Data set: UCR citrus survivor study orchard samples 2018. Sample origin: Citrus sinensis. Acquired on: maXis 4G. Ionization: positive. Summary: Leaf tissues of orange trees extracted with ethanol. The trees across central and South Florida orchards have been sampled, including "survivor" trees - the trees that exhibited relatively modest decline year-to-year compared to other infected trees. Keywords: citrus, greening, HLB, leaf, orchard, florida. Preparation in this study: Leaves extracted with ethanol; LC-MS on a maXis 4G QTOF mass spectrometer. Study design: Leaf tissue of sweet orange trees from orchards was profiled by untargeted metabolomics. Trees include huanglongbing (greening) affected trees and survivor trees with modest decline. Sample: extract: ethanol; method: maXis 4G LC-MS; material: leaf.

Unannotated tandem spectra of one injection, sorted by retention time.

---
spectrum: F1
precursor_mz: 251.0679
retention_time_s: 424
mzs: [81.0690,92.9175,105.0333,119.0861,120.0428,129.0651,134.0547,159.0291,163.0668,166.0830,176.0617,191.1461,195.0652,195.1008,207.0803,207.1169,216.1166,219.1250,222.0826,233.0613,249.1918,251.0699]
intensities: [0.036,0.056,0.059,0.054,0.056,0.048,0.044,0.048,0.041,0.057,0.056,0.041,0.038,0.041,0.046,0.087,0.039,0.043,0.069,0.049,0.056,1.000]

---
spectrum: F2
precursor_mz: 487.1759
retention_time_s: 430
mzs: [131.0490,175.0385,189.0547,190.0594,201.0558,203.0369,203.0704,229.0847,243.1016,244.0622,244.1075,245.0808,245.1150,246.0848,253.0877,259.0979,260.1013,272.0554,377.1029,431.1145,485.1983,487.1735]
intensities: [0.204,0.174,0.647,0.115,0.127,0.107,0.091,0.141,1.000,0.143,0.207,0.970,0.115,0.179,0.140,0.478,0.097,0.301,0.356,0.248,0.136,0.242]

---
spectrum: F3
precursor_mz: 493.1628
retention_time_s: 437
mzs: [104.1067,124.9991,184.0740,213.0543,236.1490,240.1027,251.0701,254.1150,262.0806,265.0858,266.0829,266.1553,267.0940,313.2795,395.2890,422.1693,476.2220,480.3686,490.3791,491.2016,491.3898,493.1632]
intensities: [0.016,0.011,0.065,0.023,0.211,0.010,0.026,0.016,0.008,0.097,0.009,0.009,0.026,0.009,0.009,0.010,0.010,0.011,0.021,0.013,0.009,1.000]

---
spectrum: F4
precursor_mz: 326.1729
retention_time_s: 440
mzs: [163.1488,183.0797,203.0348,211.0738,213.0548,227.0694,239.0701,240.0750,241.0495,241.0845,242.0833,253.0866,255.0619,256.0685,259.0981,271.0959,272.0986,285.1129,286.1206,297.1110,324.1518,326.1728]
intensities: [0.193,0.255,0.116,0.145,0.096,0.181,0.860,0.165,0.178,0.151,0.118,0.101,0.160,0.105,0.379,1.000,0.135,0.491,0.122,0.597,0.118,0.638]

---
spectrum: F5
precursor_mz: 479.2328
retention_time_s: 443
mzs: [105.0702,121.0291,148.9970,180.0656,222.1286,240.1075,240.1386,241.1434,251.0686,252.0759,264.0757,265.0789,269.0790,335.2581,358.1826,419.1846,420.1859,437.1956,438.2003,476.2083,477.1301,477.2073]
intensities: [0.091,0.055,0.068,0.049,0.048,0.040,0.257,0.068,0.168,0.035,0.103,0.034,0.037,0.049,0.046,0.069,0.035,0.141,0.045,0.041,1.000,0.056]

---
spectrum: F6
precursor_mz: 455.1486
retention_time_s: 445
mzs: [95.0849,131.0493,147.0434,175.0385,187.0401,189.0526,190.0672,201.0538,213.0526,215.0684,227.0729,229.0854,230.0889,245.0802,255.0995,267.1042,281.1178,349.0683,361.0697,419.2270,453.2420,455.1488]
intensities: [0.119,0.045,0.081,0.401,0.078,0.085,0.048,0.107,0.072,0.273,0.062,1.000,0.109,0.063,0.084,0.094,0.217,0.053,0.117,0.045,0.054,0.683]

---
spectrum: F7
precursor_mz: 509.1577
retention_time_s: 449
mzs: [184.0739,189.0539,245.0835,251.0685,252.0683,265.0843,267.1020,269.0830,281.0788,282.0850,299.0899,300.0875,321.1098,436.1900,438.1040,507.1802,507.2622,509.1584]
intensities: [0.034,0.041,0.032,0.433,0.055,0.091,0.085,0.065,1.000,0.143,0.186,0.034,0.046,0.032,0.051,0.076,0.043,0.537]

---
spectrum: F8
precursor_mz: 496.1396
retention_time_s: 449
mzs: [189.0525,229.0855,236.1548,251.0670,252.0778,265.0834,266.0873,267.0971,268.1006,284.0543,289.0838,380.1211,394.1160,436.1208,437.1179,451.1445,452.1369,468.1431,469.1483,493.1623,494.1636,496.1388]
intensities: [0.143,0.094,0.086,0.371,0.087,0.636,0.159,0.645,0.112,0.135,0.119,0.103,0.097,0.284,0.167,0.289,0.243,0.902,0.271,0.513,0.554,1.000]

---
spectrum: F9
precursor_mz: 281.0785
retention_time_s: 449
mzs: [81.0690,95.0848,98.0723,115.0754,121.1086,123.1175,125.0587,126.0691,128.0637,132.9963,135.1137,141.0534,142.9251,168.0777,171.1222,177.1648,205.0479,225.0363,256.9160,259.1353,278.9943,281.0814]
intensities: [0.068,0.081,0.061,0.059,0.056,0.056,0.092,0.062,0.059,0.056,0.058,0.055,0.059,0.118,0.059,0.052,0.055,0.065,0.053,0.055,0.053,1.000]

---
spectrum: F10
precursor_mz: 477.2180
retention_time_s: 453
mzs: [105.0324,106.0358,119.0875,189.0526,216.0761,229.0861,230.0901,238.1241,240.1375,246.1206,251.0687,252.0689,265.0797,269.0796,345.1004,356.1642,357.1777,371.1049,406.1281,429.2095,475.1886,477.2247]
intensities: [0.182,0.041,0.037,0.045,0.043,0.132,0.050,0.053,0.096,0.095,1.000,0.163,0.067,0.198,0.039,0.368,0.049,0.056,0.047,0.045,0.045,0.180]

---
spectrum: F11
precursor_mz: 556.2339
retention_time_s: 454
mzs: [175.0374,183.0820,189.0566,214.0553,228.0681,254.0432,256.0599,257.0616,272.0537,284.0556,285.0586,310.1069,312.1223,327.1615,338.1042,340.1184,341.1194,482.1610,488.1727,500.1643,554.2229,556.2339]
intensities: [0.038,0.040,0.049,0.037,0.055,0.054,0.374,0.094,0.093,0.347,0.055,0.082,0.167,0.040,0.061,0.352,0.099,0.047,0.037,0.046,0.078,1.000]

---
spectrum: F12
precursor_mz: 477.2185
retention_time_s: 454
mzs: [105.0327,105.0705,119.0507,189.0536,201.0545,222.0900,229.0874,230.0883,238.1271,245.1178,251.0702,252.0723,256.1058,256.1314,269.0809,356.1628,357.1684,371.0968,375.2487,457.2415,474.3780,477.2238]
intensities: [0.098,0.097,0.062,0.077,0.046,0.104,0.162,0.063,0.099,0.054,1.000,0.062,0.057,0.060,0.162,0.119,0.042,0.042,0.042,0.040,0.052,0.165]

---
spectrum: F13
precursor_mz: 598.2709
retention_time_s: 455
mzs: [105.0329,105.0688,119.0490,120.0519,210.1274,220.1122,221.1159,222.0913,222.1285,223.0945,229.0854,238.1232,239.1276,240.1013,250.1209,256.1329,328.1677,356.1647,357.1686,477.2170,478.2201,479.2213]
intensities: [0.220,0.131,0.283,0.049,0.282,0.349,0.070,0.350,0.102,0.054,0.055,1.000,0.166,0.186,0.064,0.302,0.098,0.660,0.196,0.488,0.240,0.050]

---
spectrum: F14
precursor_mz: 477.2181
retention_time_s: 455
mzs: [105.0341,105.0692,161.1290,187.0373,203.1780,210.1381,220.1102,222.0911,229.0855,230.0864,236.1513,238.1211,246.1194,251.0699,252.0696,269.0782,356.1621,357.1724,358.1747,474.3810,475.2097,475.3841]
intensities: [0.106,0.084,0.042,0.054,0.042,0.056,0.049,0.094,0.171,0.044,0.288,0.110,0.081,1.000,0.104,0.157,0.191,0.052,0.056,0.336,0.063,0.174]

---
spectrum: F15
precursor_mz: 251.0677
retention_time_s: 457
mzs: [87.0252,123.0379,131.0827,134.0692,147.1152,159.0795,164.9583,166.0841,169.0374,177.0395,191.0685,194.0874,195.0659,200.9862,207.1360,218.9940,227.1190,229.0200,229.0908,232.0875,235.1433,251.0709]
intensities: [0.090,0.046,0.092,0.061,0.077,0.054,0.050,0.090,0.075,0.048,0.050,0.067,0.094,0.052,0.090,0.061,0.079,0.054,0.069,0.059,0.128,1.000]

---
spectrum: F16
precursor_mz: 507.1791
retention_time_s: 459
mzs: [265.0844,266.0880,507.1801]
intensities: [0.958,0.175,1.000]

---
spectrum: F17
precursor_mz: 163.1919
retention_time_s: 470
mzs: [79.0753,81.0913,93.0946,95.1108,107.1140,108.1173,121.1334,135.1528,163.1922]
intensities: [0.087,0.357,0.057,0.064,0.747,0.045,0.063,0.033,1.000]

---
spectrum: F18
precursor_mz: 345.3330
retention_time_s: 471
mzs: [81.0525,81.0908,95.1110,107.1135,109.1297,125.0908,126.0950,143.1065,147.1553,163.1923,183.1509,203.2332,243.2377,244.2418,261.2521,345.3334]
intensities: [0.682,0.041,0.041,0.078,0.030,0.781,0.040,0.092,0.035,0.091,0.065,0.077,1.000,0.127,0.070,0.424]

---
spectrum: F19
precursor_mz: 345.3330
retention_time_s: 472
mzs: [81.0527,81.0924,95.1110,107.1145,119.1181,125.0907,126.0948,133.1358,135.1525,143.1061,147.1554,161.1750,163.1910,183.1485,203.2349,243.2380,244.2421,261.2520,345.3332]
intensities: [0.649,0.042,0.055,0.076,0.044,0.685,0.041,0.038,0.039,0.057,0.070,0.034,0.096,0.032,0.038,1.000,0.149,0.064,0.358]

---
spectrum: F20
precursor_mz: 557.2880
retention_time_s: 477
mzs: [175.0385,187.0412,203.0704,204.0724,215.0332,239.0688,245.0810,246.0840,257.0804,258.0847,265.0835,313.1443,314.1482,327.1596,337.1044,338.1062,339.1108,557.2881]
intensities: [0.078,0.037,0.270,0.037,0.045,0.039,0.269,0.044,0.320,0.060,0.072,0.307,0.051,0.050,1.000,0.245,0.036,0.274]

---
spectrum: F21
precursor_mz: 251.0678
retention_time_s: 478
mzs: [85.1024,107.0515,108.0962,127.9646,138.0616,143.0865,145.0432,148.0735,166.0878,182.0431,191.1022,191.1412,195.1253,210.1279,234.1352,251.0659]
intensities: [0.091,0.071,0.108,0.068,0.074,0.085,0.085,0.068,0.194,0.051,0.063,0.071,0.100,0.051,0.068,1.000]

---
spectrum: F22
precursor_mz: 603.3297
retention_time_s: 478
mzs: [81.0313,125.0577,220.1132,221.1174,238.1227,239.1262,243.1723,273.0599,281.0818,282.0740,286.0708,288.0879,289.0918,341.3059,343.2229,345.2416,346.2427,349.1407,356.1495,357.1535,435.1393,600.2252]
intensities: [0.194,0.196,0.071,0.057,0.057,0.062,0.314,0.047,0.042,0.049,0.105,0.149,0.094,0.112,0.062,1.000,0.201,0.087,0.185,0.061,0.042,0.063]

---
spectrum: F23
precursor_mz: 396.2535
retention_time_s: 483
mzs: [82.0645,93.0680,105.0691,107.0849,121.0281,121.1016,122.0314,147.1187,150.0555,165.1284,184.0728,202.0860,270.1505,292.1674,293.1537,299.1274,310.1805,311.1663,328.1939,378.2460,379.2455,396.2551]
intensities: [0.068,0.048,0.043,0.050,1.000,0.049,0.106,0.076,0.051,0.073,0.046,0.256,0.158,0.040,0.040,0.161,0.231,0.098,0.239,0.243,0.052,0.359]

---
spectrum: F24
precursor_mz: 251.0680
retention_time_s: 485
mzs: [79.0574,81.0667,95.0866,109.1037,136.9311,140.0622,147.1199,148.0508,164.9641,166.0908,167.0726,176.1226,177.0917,190.9633,192.1256,195.0651,199.1447,205.1563,210.9589,218.9905,231.2336,251.0690]
intensities: [0.075,0.082,0.099,0.075,0.113,0.102,0.091,0.102,0.137,0.150,0.086,0.091,0.082,0.150,0.099,0.102,0.086,0.079,0.097,0.079,0.086,1.000]

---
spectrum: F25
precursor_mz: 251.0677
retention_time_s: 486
mzs: [107.0516,118.9205,119.0529,119.0871,120.0514,121.0627,134.0607,147.1204,154.9380,159.0365,159.1190,164.0720,164.9605,169.0983,179.0458,179.1820,195.1012,196.0707,213.0820,235.0386,239.0988,251.0692]
intensities: [0.189,0.065,0.072,0.062,0.077,0.134,0.080,0.144,0.060,0.070,0.055,0.087,0.129,0.067,0.060,0.099,0.067,0.085,0.119,0.072,0.087,1.000]

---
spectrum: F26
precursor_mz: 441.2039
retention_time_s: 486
mzs: [189.0510,265.0832,266.0871,283.0950,441.2034]
intensities: [0.035,1.000,0.124,0.047,0.860]

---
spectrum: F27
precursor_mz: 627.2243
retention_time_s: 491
mzs: [81.0697,219.0927,232.1004,233.0992,247.0854,248.0943,249.0984,271.0928,288.0906,288.1177,289.1208,290.1238,291.1300,313.1449,327.1594,329.1707,330.1790]
intensities: [0.031,0.099,0.193,0.068,0.229,0.628,0.131,0.048,0.033,0.073,1.000,0.351,0.030,0.037,0.081,0.155,0.032]

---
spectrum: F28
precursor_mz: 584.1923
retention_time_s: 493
mzs: [201.0421,205.0481,229.0469,233.0823,244.0595,255.0675,257.0803,259.0966,260.1004,271.0951,272.0564,272.1001,273.0617,274.0705,275.0807,310.1065,327.1599,328.1632,338.0999,345.2437,582.1812,584.1910]
intensities: [0.091,0.063,0.091,0.134,0.282,0.078,0.123,0.545,0.106,0.435,0.466,0.122,0.325,0.708,0.138,0.074,0.536,0.071,0.129,0.060,0.180,1.000]

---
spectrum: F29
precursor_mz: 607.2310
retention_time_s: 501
mzs: [131.0499,189.0549,345.2386,346.2437,347.2541,352.1176,365.1360,366.1392,505.1641,607.2303]
intensities: [0.027,0.027,0.105,0.085,0.045,0.029,0.878,0.206,0.104,1.000]

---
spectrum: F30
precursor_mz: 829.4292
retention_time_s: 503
mzs: [265.0844,345.2415,507.1776,508.1824,509.1834]
intensities: [0.111,0.092,1.000,0.279,0.052]

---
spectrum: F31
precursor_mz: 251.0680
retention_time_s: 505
mzs: [95.0824,99.0435,107.0840,149.1374,154.1331,154.9402,164.0690,166.0765,173.0486,173.1407,175.1187,180.0819,193.0807,195.0704,195.9601,196.0679,234.1030,251.0672]
intensities: [0.090,0.078,0.168,0.081,0.109,0.069,0.212,0.093,0.069,0.118,0.081,0.072,0.069,0.171,0.050,0.162,0.140,1.000]

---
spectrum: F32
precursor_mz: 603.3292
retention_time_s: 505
mzs: [345.2407,346.2430,347.2510,365.1355]
intensities: [1.000,0.205,0.053,0.309]

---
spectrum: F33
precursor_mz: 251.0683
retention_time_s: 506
mzs: [81.9877,123.0787,126.9843,162.1363,168.0770,172.8422,179.0424,195.0657,196.0653,196.1100,202.0712,222.0621,235.0849,239.0717,249.1860,249.2353,251.0706]
intensities: [0.095,0.043,0.070,0.133,0.117,0.051,0.081,0.135,0.081,0.068,0.133,0.081,0.084,0.070,0.108,0.087,1.000]

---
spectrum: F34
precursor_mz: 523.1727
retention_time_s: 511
mzs: [113.0964,119.0862,189.0538,190.0529,203.0693,227.0778,260.0834,261.0969,265.0847,266.0875,281.0791,282.0822,299.0860,345.1163,441.2070,481.3648,482.3698,483.3282,505.1183,521.2930,521.3439,523.1743]
intensities: [0.009,0.011,0.015,0.015,0.008,0.015,0.008,0.011,0.208,0.027,0.133,0.010,0.025,0.008,0.010,0.107,0.021,0.007,0.008,0.010,0.009,1.000]

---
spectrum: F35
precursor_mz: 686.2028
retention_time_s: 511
mzs: [229.0843,343.2263,424.0811,445.2955,452.1118,464.1109,468.1043,470.1655,480.1161,494.1575,508.1011,520.1081,538.1501,539.1552,540.1574,566.1454,567.1498,568.1472,658.2092,659.2083,660.2108,686.2032]
intensities: [0.019,0.019,0.020,0.020,0.035,0.079,0.019,0.031,0.024,0.064,0.038,0.032,0.227,0.074,0.021,0.140,0.050,0.030,0.393,0.152,0.060,1.000]

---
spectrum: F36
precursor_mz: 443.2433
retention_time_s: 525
mzs: [355.1950,381.2072,382.2096,397.2019,398.2101,400.1819,403.1885,404.1920,409.1853,409.6863]
intensities: [0.037,0.136,0.049,0.229,0.050,0.031,1.000,0.329,0.143,0.049]

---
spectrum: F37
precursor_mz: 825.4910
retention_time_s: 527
mzs: [229.0855,285.1809,325.1414,339.1587,343.2245,344.2289,381.2067,382.2095,383.2086,403.1890,404.1905,441.2042,441.2652,442.2664,443.2174,443.2646,445.2303,445.2907,446.2950,493.3294,595.3964,596.3979]
intensities: [0.373,0.062,0.084,0.061,0.147,0.065,1.000,0.158,0.072,0.625,0.246,0.145,0.140,0.055,0.087,0.066,0.060,0.392,0.095,0.053,0.407,0.176]

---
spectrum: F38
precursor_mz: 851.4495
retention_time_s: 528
mzs: [189.0556,229.0907,251.0695,252.0768,259.0998,263.1746,265.0844,269.0775,339.2875,381.2045,382.2108,403.1890,404.1887,471.2516,473.2644,493.3271,595.3976,596.3927,807.9990,847.5110,849.5488,851.4376]
intensities: [0.062,0.076,0.175,0.053,0.088,0.053,0.051,0.067,0.057,0.061,0.054,1.000,0.170,0.101,0.056,0.107,0.656,0.298,0.057,0.051,0.244,0.051]

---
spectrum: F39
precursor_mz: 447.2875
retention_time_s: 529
mzs: [98.9854,123.1191,131.0753,141.0231,147.1178,149.0947,155.0099,183.0423,189.0568,190.0603,203.1789,229.0864,241.0796,317.1862,335.1278,343.2341,403.1892,404.1905,405.1979,445.2936,445.3642,447.2812]
intensities: [0.087,0.109,0.078,0.092,0.080,0.076,0.242,1.000,0.074,0.079,0.290,0.540,0.080,0.076,0.121,0.073,0.195,0.272,0.096,0.232,0.077,0.143]

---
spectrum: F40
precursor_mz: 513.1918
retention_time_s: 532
mzs: [175.0378,199.0419,201.0563,215.0689,225.0547,226.0625,227.0701,228.0754,245.0804,246.0833,251.0675,259.0431,259.1003,260.0497,282.0833,285.1125,411.1261,412.1297,413.1243,510.2614,511.3327,513.1933]
intensities: [0.046,0.021,0.021,0.019,0.068,0.042,0.134,0.029,0.189,0.022,0.025,0.294,0.034,0.029,0.021,0.025,0.347,0.073,0.024,0.020,0.021,1.000]

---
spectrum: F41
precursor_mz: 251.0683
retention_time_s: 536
mzs: [131.0346,158.0657,160.0885,166.0882,168.0801,181.0610,181.0865,182.0929,182.9827,191.0782,194.1016,195.0637,196.1103,200.9818,212.0646,213.0068,218.0946,222.1325,234.1267,235.1347,241.0626,251.0691]
intensities: [0.111,0.094,0.109,0.094,0.085,0.078,0.178,0.102,0.078,0.078,0.138,0.263,0.129,0.096,0.196,0.087,0.172,0.080,0.339,0.319,0.096,1.000]

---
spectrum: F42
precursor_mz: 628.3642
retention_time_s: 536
mzs: [121.0279,122.0622,145.0656,150.0537,155.0842,161.1306,163.1504,166.0506,173.0960,215.1049,310.1075,311.1112,313.1389,328.1991,335.1225,338.1050,394.2339,396.2547,397.2599,403.1863,404.1837,628.3673]
intensities: [0.150,0.053,0.098,0.129,0.091,0.081,0.054,0.719,0.107,0.055,0.090,0.059,0.053,0.098,0.064,0.099,0.085,1.000,0.262,0.281,0.055,0.336]

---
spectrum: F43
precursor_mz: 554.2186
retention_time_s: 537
mzs: [119.0869,187.0396,205.0448,215.0719,229.0930,252.1692,257.0747,265.0868,280.0571,292.0928,308.0495,310.1074,311.1093,313.1496,327.1604,338.1029,339.1056,511.2486,536.2047,537.3898,551.2820,554.2169]
intensities: [0.055,0.032,0.037,0.044,0.038,0.040,0.032,0.041,0.056,0.034,0.048,0.447,0.090,0.056,0.086,0.465,0.113,0.048,0.047,0.040,0.038,1.000]

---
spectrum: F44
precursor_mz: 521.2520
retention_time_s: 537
mzs: [149.0997,161.1313,237.1396,257.0704,259.0970,260.0919,265.0819,267.1004,273.0740,281.0787,340.1160,357.1351,359.1416,393.1462,397.2674,453.1897,479.3523,518.2308,518.2820,519.2599,519.3327,521.2563]
intensities: [0.152,0.142,0.140,0.129,0.185,0.129,0.763,0.192,0.190,0.446,0.360,0.131,0.117,0.152,0.223,0.429,0.123,0.767,0.221,0.708,0.123,1.000]

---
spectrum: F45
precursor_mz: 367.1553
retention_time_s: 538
mzs: [85.0641,103.0786,121.1009,124.0467,134.0664,147.0123,151.1166,167.0411,191.0332,209.0450,229.0871,236.0616,243.0989,247.0936,248.1027,249.0974,263.2014,264.2072,265.0925,308.0934,365.2715,367.1512]
intensities: [0.078,0.064,0.066,0.087,0.076,0.061,0.069,0.073,0.269,0.109,0.093,0.063,0.079,0.843,0.090,0.084,1.000,0.117,0.067,0.085,0.190,0.242]

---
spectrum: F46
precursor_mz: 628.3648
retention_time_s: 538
mzs: [107.0880,121.0271,150.0551,155.0844,166.0494,167.0564,173.0959,185.0952,189.0524,215.1091,310.1057,334.1163,335.1257,336.1289,338.1051,396.2558,397.2547,398.2605,403.1908,404.1972,610.3495,628.3679]
intensities: [0.076,0.152,0.085,0.085,0.492,0.071,0.110,0.089,0.081,0.086,0.282,0.115,0.140,0.104,0.200,1.000,0.153,0.095,0.397,0.079,0.085,0.276]

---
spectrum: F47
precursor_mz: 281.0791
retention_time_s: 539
mzs: [105.0701,106.0730,115.0744,116.9878,119.0486,135.1216,139.1103,141.9812,142.0777,162.1369,163.1452,171.9804,178.1597,210.1165,240.2655,250.0782,254.1171,256.0694,271.0775,275.1032,279.0964,281.0825]
intensities: [0.058,0.051,0.060,0.043,0.054,0.051,0.085,0.045,0.038,0.043,0.042,0.040,0.051,0.054,0.043,0.051,0.053,0.043,0.051,0.060,0.049,1.000]

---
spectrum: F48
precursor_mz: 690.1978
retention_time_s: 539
mzs: [161.1332,227.0261,229.0842,267.0516,280.0646,283.0563,284.0579,310.1075,322.1091,323.0763,324.0869,337.0698,338.1030,339.1091,339.2899,340.1121,353.1022,354.1065,459.2887,687.3370,688.2373,690.2002]
intensities: [0.057,0.082,0.105,0.079,0.063,0.058,0.092,0.571,0.077,0.107,0.091,0.128,0.938,0.223,0.092,0.107,1.000,0.140,0.175,0.075,0.058,0.902]

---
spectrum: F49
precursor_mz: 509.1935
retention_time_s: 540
mzs: [103.9734,177.1281,189.0479,203.1757,206.1530,227.1284,251.0693,252.0681,265.0832,267.0975,278.2244,281.0816,282.0820,288.1745,296.1571,299.0835,300.0911,311.1355,322.1024,439.3225,507.1780,509.1952]
intensities: [0.041,0.047,0.049,0.040,0.036,0.040,0.531,0.088,0.333,0.093,0.036,0.709,0.197,0.045,0.036,0.131,0.078,0.044,0.043,0.045,0.337,1.000]

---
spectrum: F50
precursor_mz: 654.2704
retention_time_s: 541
mzs: [121.0295,183.0799,189.0533,242.0449,251.0669,265.0807,267.0513,272.0542,280.0586,308.0539,310.1074,311.1102,338.1021,339.1034,423.3152,552.2037,554.2168,570.2126,571.2159,635.2997,651.3534,654.2701]
intensities: [0.082,0.036,0.029,0.023,0.032,0.032,0.030,0.021,0.047,0.028,0.353,0.066,0.384,0.098,0.026,0.038,0.023,0.154,0.042,0.032,0.034,1.000]

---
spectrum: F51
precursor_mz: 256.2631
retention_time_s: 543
mzs: [161.0580,173.0599,177.0541,184.0505,185.0573,189.0540,199.0751,201.0532,202.0264,203.0324,205.0495,213.0545,215.0329,217.0493,217.0857,227.0698,228.0789,229.0488,241.0860,243.0631,244.0746,256.2630]
intensities: [0.093,0.053,0.117,0.043,0.051,0.123,0.109,0.178,0.071,0.066,0.204,0.071,0.056,0.327,0.103,0.332,0.040,0.830,0.073,0.146,0.174,1.000]

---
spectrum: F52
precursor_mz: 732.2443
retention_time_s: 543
mzs: [334.1113,335.1239,403.1892,404.1917,468.1417,469.1483,479.3526,496.1396,511.1603,512.1693,520.1332,524.1307,526.1467,538.1467,539.1539,566.1426,658.2123,659.2127,660.2157,661.2236,686.2000,732.2451]
intensities: [0.055,0.054,0.154,0.059,0.254,0.088,0.061,0.057,0.093,0.045,0.039,0.087,0.040,0.204,0.077,0.040,0.174,0.286,0.144,0.034,0.077,1.000]

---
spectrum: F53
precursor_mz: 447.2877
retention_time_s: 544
mzs: [105.0691,145.1019,155.0090,161.1315,181.0854,183.0420,201.1644,343.2238,344.2266,404.1932,445.2920]
intensities: [0.054,0.041,0.085,0.045,0.043,0.152,0.037,0.237,0.083,0.040,1.000]

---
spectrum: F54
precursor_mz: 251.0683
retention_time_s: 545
mzs: [86.9750,120.0434,141.0191,161.1296,168.0806,180.0793,181.0888,182.0958,193.0504,194.0986,196.1111,197.1146,203.0658,206.0936,208.1164,220.1098,221.0779,221.1189,234.1263,235.1348,236.1413,251.0693]
intensities: [0.084,0.105,0.095,0.067,0.370,0.346,0.950,0.157,0.071,0.082,1.000,0.170,0.080,0.198,0.080,0.280,0.069,0.120,0.467,0.323,0.082,0.626]

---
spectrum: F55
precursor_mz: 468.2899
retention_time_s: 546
mzs: [98.9822,127.0139,155.0092,161.1345,182.0961,183.0411,184.0450,196.1122,201.0540,243.1038,245.0811,251.0680,252.1744,308.1791,339.2921,340.2957,412.2293,413.2355,447.2939,465.3332,466.3312,468.2889]
intensities: [0.164,0.171,0.233,0.101,0.121,0.929,0.135,0.256,0.176,0.144,0.147,0.108,0.617,0.123,1.000,0.273,0.260,0.101,0.134,0.213,0.112,0.402]

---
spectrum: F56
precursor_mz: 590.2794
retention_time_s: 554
mzs: [145.1007,257.0812,297.1108,313.1467,332.1183,341.1216,345.0657,350.1271,369.1042,383.0796,411.3637,412.3655,487.6820,488.1850,488.6874,489.1837,489.6935,522.2167,522.7194,523.2275,556.2440,556.7473]
intensities: [0.042,0.060,0.045,0.089,0.445,0.387,0.040,0.226,0.050,0.045,0.259,0.106,0.088,1.000,0.554,0.241,0.065,0.354,0.271,0.058,0.110,0.060]

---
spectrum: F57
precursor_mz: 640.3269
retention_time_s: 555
mzs: [121.0281,150.0548,161.1337,166.0497,167.0536,175.0375,187.0385,203.0697,204.0741,257.0831,259.0940,271.0939,313.1449,314.1449,328.1941,381.2068,396.2549,397.2561,595.4033,596.4023,597.4042,640.3291]
intensities: [0.224,0.145,0.139,1.000,0.095,0.182,0.105,0.782,0.081,0.088,0.059,0.053,0.467,0.069,0.088,0.133,0.781,0.263,0.062,0.219,0.058,0.622]

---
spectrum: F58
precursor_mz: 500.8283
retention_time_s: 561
mzs: [135.1168,203.1826,241.1568,259.0962,288.6933,317.2047,317.7079,322.6981,345.2341,363.2707,373.7473,374.2471,381.2745,401.7779,430.2892,430.7886,444.2903,465.3347,483.3495,486.8275,498.3943,500.8270]
intensities: [0.018,0.017,0.019,0.016,0.016,0.044,0.026,0.022,0.022,0.028,0.036,0.018,0.017,0.019,0.043,0.022,0.016,0.018,0.028,0.052,0.128,1.000]

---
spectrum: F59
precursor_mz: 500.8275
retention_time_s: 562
mzs: [119.0852,135.1167,147.1162,159.1169,185.1319,187.1478,201.1643,215.1767,255.2083,259.0926,295.2393,317.2033,337.2855,345.2384,373.7471,381.2782,430.2896,483.3415,486.8293,491.8192,498.3941,500.8275]
intensities: [0.018,0.025,0.019,0.019,0.018,0.019,0.021,0.016,0.019,0.028,0.017,0.018,0.018,0.021,0.020,0.020,0.021,0.019,0.031,0.019,0.536,1.000]

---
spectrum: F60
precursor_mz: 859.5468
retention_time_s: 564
mzs: [313.1429,319.0968,334.1178,335.1230,336.1254,403.1883,404.1922,405.1930,476.2787,479.3486,480.3530]
intensities: [0.042,0.035,0.184,0.193,0.033,1.000,0.333,0.050,0.095,0.329,0.087]
